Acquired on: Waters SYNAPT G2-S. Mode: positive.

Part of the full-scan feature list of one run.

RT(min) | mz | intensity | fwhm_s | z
0.34 | 666.570 | 7.0e2 | 15 | -
0.55 | 707.116 | 8.3e2 | 19 | -
0.57 | 663.442 | 1.0e3 | 5 | 1
0.59 | 160.899 | 6.8e2 | 16 | -
0.63 | 780.129 | 6.4e2 | 7 | -
0.68 | 637.453 | 5.6e2 | 8 | -
0.73 | 194.075 | 8.5e2 | 8 | -
0.76 | 269.017 | 1.8e3 | 4 | -
0.76 | 231.061 | 1.8e3 | 4 | -
0.76 | 315.081 | 1.5e3 | 4 | -
0.76 | 253.044 | 1.5e3 | 6 | -
0.76 | 331.055 | 1.5e3 | 7 | -
0.76 | 287.087 | 1.1e3 | 4 | -
0.76 | 149.025 | 1.0e3 | 10 | -
0.76 | 127.073 | 7.5e2 | 5 | -
0.76 | 352.118 | 5.8e2 | 9 | -
0.76 | 253.223 | 5.7e2 | 7 | -
0.78 | 665.571 | 1.1e4 | 4 | 1
0.78 | 226.176 | 6.0e3 | 4 | -
0.78 | 182.187 | 3.6e3 | 4 | -
0.78 | 265.111 | 3.5e3 | 3 | 1
0.78 | 691.584 | 3.2e3 | 4 | 1
0.78 | 682.568 | 3.0e3 | 5 | -
0.78 | 392.238 | 3.0e3 | 4 | 1
0.78 | 230.244 | 2.6e3 | 5 | -
0.78 | 707.581 | 2.4e3 | 7 | -
0.78 | 217.101 | 2.0e3 | 6 | -
0.78 | 169.131 | 1.5e3 | 4 | -
0.78 | 744.545 | 1.4e3 | 4 | -
0.78 | 289.066 | 1.1e3 | 4 | -
0.78 | 261.125 | 1.1e3 | 7 | -
0.78 | 365.151 | 1.0e3 | 4 | -
0.78 | 386.117 | 8.6e2 | 4 | 1
0.78 | 393.240 | 7.0e2 | 6 | -
0.78 | 346.124 | 7.0e2 | 4 | -
0.78 | 199.177 | 6.9e2 | 8 | -
0.78 | 332.180 | 6.9e2 | 6 | -
0.78 | 719.523 | 6.1e2 | 6 | -
0.78 | 171.146 | 5.9e2 | 5 | -
0.78 | 705.598 | 5.6e2 | 4 | -
0.80 | 615.392 | 1.1e3 | 10 | 1
0.80 | 170.126 | 6.7e2 | 14 | -
0.80 | 275.101 | 6.0e2 | 12 | -
0.80 | 213.109 | 5.6e2 | 5 | -
0.81 | 294.167 | 8.2e2 | 9 | 1
0.84 | 111.090 | 7.2e2 | 16 | -
1.00 | 835.223 | 2.2e3 | 30 | -
1.01 | 503.098 | 5.8e2 | 17 | -
1.03 | 281.046 | 1.0e3 | 48 | -
1.03 | 781.136 | 9.7e2 | 23 | -
1.03 | 537.156 | 7.3e2 | 21 | -
1.03 | 401.210 | 6.0e2 | 31 | -
1.05 | 355.063 | 1.0e3 | 99 | -
1.05 | 706.119 | 9.3e2 | 30 | -
1.05 | 707.118 | 8.9e2 | 19 | -
1.05 | 160.899 | 7.7e2 | 17 | -
1.05 | 217.101 | 6.1e2 | 10 | -
1.07 | 684.190 | 1.1e4 | 122 | 1
1.07 | 612.172 | 2.5e3 | 97 | -
1.07 | 230.244 | 9.5e2 | 9 | -
1.11 | 208.166 | 1.7e3 | 129 | -
1.11 | 802.236 | 7.4e2 | 15 | -
1.11 | 258.275 | 6.1e2 | 12 | -
1.13 | 514.525 | 1.6e4 | 32 | 1
1.13 | 687.189 | 2.3e3 | 113 | -
1.13 | 780.135 | 1.0e3 | 17 | -
1.13 | 570.587 | 9.7e2 | 21 | -
1.13 | 366.402 | 7.8e2 | 23 | -
1.13 | 422.465 | 7.5e2 | 10 | 1
1.15 | 486.494 | 1.0e4 | 24 | 1
1.15 | 705.119 | 1.3e3 | 56 | -
1.15 | 528.503 | 1.0e3 | 11 | 1
1.16 | 458.464 | 1.6e4 | 25 | 1
1.16 | 836.212 | 7.7e2 | 5 | -
1.16 | 500.474 | 6.4e2 | 13 | -
1.18 | 402.402 | 1.2e3 | 16 | 1
1.18 | 688.188 | 1.2e3 | 38 | -
1.18 | 530.520 | 1.1e3 | 13 | -
1.18 | 472.443 | 6.8e2 | 16 | -
1.21 | 474.458 | 6.7e2 | 15 | 1
1.21 | 502.488 | 6.4e2 | 9 | -
1.25 | 388.386 | 2.8e3 | 22 | 1
1.25 | 341.012 | 5.7e2 | 34 | -
1.27 | 360.356 | 2.5e5 | 30 | 1
1.27 | 268.295 | 5.4e3 | 45 | 1
1.27 | 326.372 | 1.6e3 | 31 | -
1.27 | 522.588 | 5.8e2 | 21 | -
1.28 | 332.325 | 3.5e5 | 30 | 1
1.28 | 415.028 | 7.0e2 | 22 | -
1.28 | 408.355 | 6.2e2 | 12 | -
1.30 | 240.264 | 7.6e3 | 43 | 1
1.30 | 538.154 | 8.1e2 | 26 | -
1.33 | 304.295 | 1.4e4 | 32 | 1
1.33 | 550.618 | 3.4e3 | 127 | -
1.38 | 284.326 | 6.5e3 | 25 | 1
1.38 | 835.229 | 1.8e3 | 12 | -
1.40 | 837.226 | 5.6e2 | 13 | -
1.41 | 551.621 | 1.9e3 | 36 | -
1.41 | 335.335 | 6.4e2 | 21 | -
1.45 | 780.140 | 9.0e2 | 27 | -
